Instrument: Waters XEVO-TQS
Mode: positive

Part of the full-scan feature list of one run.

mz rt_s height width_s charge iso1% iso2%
142.807 8 6.0e6 6 - - -
163.865 10 4.4e6 6 - - -
164.249 10 4.1e6 5 - - -
347.880 12 1.9e7 3 - - -
347.816 12 1.8e7 3 - - -
347.752 12 1.6e7 3 - - -
347.944 12 1.6e7 3 - - -
347.624 12 1.5e7 3 - - -
347.560 12 1.5e7 3 - - -
347.496 12 1.4e7 3 - - -
347.688 12 1.4e7 3 - - -
348.136 12 1.4e7 3 - - -
348.008 12 1.4e7 3 - - -
348.072 12 1.1e7 3 - - -
347.432 12 9.8e6 3 - - -
348.200 12 8.7e6 3 - - -
348.392 12 4.0e6 5 - - -
203.228 14 4.2e6 9 - - -
201.884 15 1.2e7 3 - - -
201.948 15 1.2e7 5 - - -
202.076 15 1.2e7 3 - - -
201.692 15 1.1e7 3 - - -
202.268 15 1.0e7 3 - - -
202.140 15 9.6e6 4 - - -
202.396 15 9.6e6 3 - - -
201.756 15 9.5e6 4 - - -
202.012 15 8.6e6 3 - - -
201.628 15 7.9e6 3 - - -
195.100 18 4.6e6 4 - - -
216.669 18 4.4e6 9 - - -
301.796 18 4.1e6 4 - - -
268.001 27 2.2e7 4 - - -
267.745 27 2.0e7 4 - - -
267.809 27 1.9e7 4 - - -
268.129 27 1.9e7 4 - - -
267.937 27 1.9e7 4 - - -
267.873 27 1.8e7 4 - - -
268.065 27 1.8e7 4 - - -
267.681 27 1.7e7 4 - - -
268.193 27 1.6e7 4 - - -
